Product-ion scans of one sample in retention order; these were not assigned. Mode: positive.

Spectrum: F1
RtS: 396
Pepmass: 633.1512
1. 223.0461 6
2. 225.0373 4
3. 285.9962 3
4. 286.9940 4
5. 299.0490 5
6. 300.0502 4
7. 301.0513 7
8. 324.3526 4
9. 355.0591 6
10. 356.0612 7
11. 357.0604 14
12. 359.0215 3
13. 431.0843 3
14. 633.1509 100

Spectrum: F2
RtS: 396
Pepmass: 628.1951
1. 73.0141 15
2. 223.0475 45
3. 224.0474 15
4. 225.0284 35
5. 281.0386 15
6. 284.9983 63
7. 299.0507 47
8. 341.0087 13
9. 355.0610 100
10. 356.0611 46
11. 357.0574 20
12. 359.0192 25
13. 360.0215 12
14. 371.0931 13

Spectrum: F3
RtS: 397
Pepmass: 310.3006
1. 309.1545 12
2. 310.3024 100

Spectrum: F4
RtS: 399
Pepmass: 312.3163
1. 102.0629 3
2. 116.0814 3
3. 237.0996 2
4. 256.2471 3
5. 310.2984 20
6. 312.3160 100

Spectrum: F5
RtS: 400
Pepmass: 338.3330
1. 125.0744 8
2. 134.0727 100
3. 135.0746 15
4. 256.2488 58
5. 257.1289 7
6. 266.1781 12
7. 303.2931 9
8. 338.3326 15

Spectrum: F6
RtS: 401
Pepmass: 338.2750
1. 134.0719 19
2. 135.0774 3
3. 256.2477 13
4. 257.2506 3
5. 266.1754 3
6. 338.2747 100

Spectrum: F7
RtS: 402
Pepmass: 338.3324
1. 111.0899 7
2. 134.0723 100
3. 135.0780 10
4. 184.8694 8
5. 256.2476 54
6. 266.1817 8
7. 267.1824 21
8. 338.3309 14

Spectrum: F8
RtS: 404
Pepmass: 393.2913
1. 149.0006 100
2. 150.0052 5
3. 281.1569 5
4. 393.2896 45

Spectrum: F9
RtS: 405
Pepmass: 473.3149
1. 249.0523 22
2. 250.0559 3
3. 305.1185 53
4. 306.1225 12
5. 361.1844 100
6. 362.1874 23
7. 363.1894 2
8. 417.2491 16
9. 418.2512 4
10. 471.3242 2

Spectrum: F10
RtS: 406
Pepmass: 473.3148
1. 249.0537 29
2. 250.0583 3
3. 305.1193 57
4. 306.1208 8
5. 307.1341 3
6. 361.1839 100
7. 362.1890 23
8. 363.1857 3
9. 417.2475 21
10. 418.2500 6
11. 470.3091 2

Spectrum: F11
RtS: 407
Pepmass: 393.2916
1. 149.0007 100
2. 150.0036 9
3. 157.0795 6
4. 393.2933 32

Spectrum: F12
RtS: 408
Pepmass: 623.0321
1. 289.9316 5
2. 331.9441 11
3. 351.9512 7
4. 393.9641 18
5. 413.9713 10
6. 415.9662 11
7. 455.9832 16
8. 457.9795 5
9. 475.9897 19
10. 477.9850 33
11. 540.0045 82
12. 541.0065 9
13. 558.0157 28
14. 623.0316 100

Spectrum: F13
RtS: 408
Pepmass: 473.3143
1. 249.0540 37
2. 250.0572 6
3. 305.1187 65
4. 306.1241 14
5. 361.1855 100
6. 362.1874 25
7. 363.1899 4
8. 417.2473 13
9. 418.2522 4
10. 470.3140 3
11. 471.3292 2
12. 473.3086 2

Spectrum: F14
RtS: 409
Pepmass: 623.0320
1. 289.9326 7
2. 331.9443 12
3. 351.9521 7
4. 393.9639 21
5. 413.9719 14
6. 415.9666 13
7. 455.9833 19
8. 457.9778 7
9. 475.9900 23
10. 477.9850 39
11. 540.0042 94
12. 541.0060 11
13. 558.0158 27
14. 623.0325 100

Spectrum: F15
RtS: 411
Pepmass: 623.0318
1. 289.9317 6
2. 290.9151 5
3. 331.9432 8
4. 351.9507 6
5. 393.9637 19
6. 413.9720 12
7. 415.9659 11
8. 455.9832 16
9. 475.9905 21
10. 477.9851 34
11. 540.0044 93
12. 541.0051 10
13. 558.0150 29
14. 623.0319 100

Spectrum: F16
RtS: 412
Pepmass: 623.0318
1. 289.9315 7
2. 331.9443 11
3. 351.9519 9
4. 393.9632 25
5. 413.9707 16
6. 415.9661 14
7. 455.9826 17
8. 457.9787 5
9. 475.9902 22
10. 477.9854 37
11. 540.0034 96
12. 541.0066 11
13. 558.0147 30
14. 623.0322 100

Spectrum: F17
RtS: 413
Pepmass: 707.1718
1. 184.0542 80
2. 185.0560 9
3. 223.0469 4
4. 266.9878 4
5. 280.2498 7
6. 285.0000 5
7. 298.2649 4
8. 299.0478 7
9. 301.0526 5
10. 355.0615 9
11. 356.0604 4
12. 357.0602 11
13. 358.0607 5
14. 707.1702 100

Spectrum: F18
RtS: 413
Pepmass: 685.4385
1. 264.2519 12
2. 265.2422 6
3. 282.2675 14
4. 284.9984 7
5. 300.2811 7
6. 355.0602 20
7. 356.0602 8
8. 359.0202 10
9. 360.0208 6
10. 429.0882 6
11. 530.5335 7
12. 548.5360 7
13. 666.6459 13
14. 685.4373 100

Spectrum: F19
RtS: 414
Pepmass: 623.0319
1. 289.9301 8
2. 331.9432 15
3. 351.9531 9
4. 393.9637 27
5. 413.9718 15
6. 415.9671 13
7. 455.9831 22
8. 457.9793 6
9. 475.9912 22
10. 477.9850 39
11. 540.0047 92
12. 541.0057 11
13. 558.0157 31
14. 623.0323 100

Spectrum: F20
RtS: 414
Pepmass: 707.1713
1. 184.0542 32
2. 223.0475 4
3. 284.9972 4
4. 286.9964 4
5. 299.0533 4
6. 301.0505 4
7. 355.0618 7
8. 356.0632 6
9. 357.0588 11
10. 360.0214 3
11. 361.0210 4
12. 371.0927 3
13. 551.3340 3
14. 707.1697 100

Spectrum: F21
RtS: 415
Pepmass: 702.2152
1. 184.0543 100
2. 223.0472 39
3. 224.0499 13
4. 225.0277 16
5. 284.9980 32
6. 299.0508 41
7. 300.0502 14
8. 355.0614 99
9. 356.0619 29
10. 357.0598 15
11. 359.0206 40
12. 360.0219 12
13. 371.0929 31
14. 429.0851 16

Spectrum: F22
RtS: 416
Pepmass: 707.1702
1. 184.0543 38
2. 223.0481 5
3. 224.0468 3
4. 225.0297 4
5. 299.0518 4
6. 301.0490 5
7. 355.0598 7
8. 356.0614 5
9. 357.0597 10
10. 358.0598 5
11. 359.0213 5
12. 360.0210 5
13. 361.0204 4
14. 707.1702 100

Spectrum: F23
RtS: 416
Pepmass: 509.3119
1. 228.2156 4
2. 256.2502 21
3. 283.2516 15
4. 311.2836 5
5. 352.3865 4
6. 438.0019 5
7. 469.3584 7
8. 507.3301 5
9. 509.3134 100

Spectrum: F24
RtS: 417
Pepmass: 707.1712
1. 184.0544 54
2. 223.0474 9
3. 224.0486 4
4. 299.0526 7
5. 301.0476 6
6. 355.0632 11
7. 356.0634 10
8. 357.0636 13
9. 358.0579 4
10. 359.0215 6
11. 361.0167 8
12. 495.2643 7
13. 551.3294 5
14. 707.1710 100

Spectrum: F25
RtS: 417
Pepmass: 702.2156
1. 184.0534 100
2. 223.0477 27
3. 224.0484 8
4. 225.0275 10
5. 284.9981 18
6. 299.0511 29
7. 341.0061 8
8. 355.0610 58
9. 356.0633 19
10. 357.0593 11
11. 359.0202 21
12. 360.0176 11
13. 371.0908 12
14. 429.0836 17

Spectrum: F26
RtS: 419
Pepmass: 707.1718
1. 184.0546 100
2. 185.0545 11
3. 357.0589 7
4. 373.0910 6
5. 495.2602 11
6. 496.2652 9
7. 551.3278 18
8. 552.3268 7
9. 607.3909 16
10. 608.3973 8
11. 663.4560 11
12. 692.6565 10
13. 693.6600 5
14. 707.1714 56

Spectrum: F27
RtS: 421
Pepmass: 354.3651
1. 81.0403 2
2. 88.0447 6
3. 158.1341 3
4. 284.2828 55
5. 285.2869 7
6. 352.2163 2
7. 354.3646 100

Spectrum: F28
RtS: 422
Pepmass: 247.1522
1. 83.0323 5
2. 107.0325 4
3. 124.0613 100
4. 125.0647 10
5. 148.0641 29
6. 149.0696 3
7. 165.0923 13
8. 166.0959 3

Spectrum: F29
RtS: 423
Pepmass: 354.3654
1. 284.2831 42
2. 285.2864 12
3. 354.3640 100

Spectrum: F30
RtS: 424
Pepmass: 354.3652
1. 158.1331 6
2. 284.2827 52
3. 285.2829 8
4. 354.3655 100

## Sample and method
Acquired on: impact HD
Study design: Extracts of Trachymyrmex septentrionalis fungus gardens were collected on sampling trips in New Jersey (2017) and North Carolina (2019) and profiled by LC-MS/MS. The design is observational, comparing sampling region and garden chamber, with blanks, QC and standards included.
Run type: blank
Data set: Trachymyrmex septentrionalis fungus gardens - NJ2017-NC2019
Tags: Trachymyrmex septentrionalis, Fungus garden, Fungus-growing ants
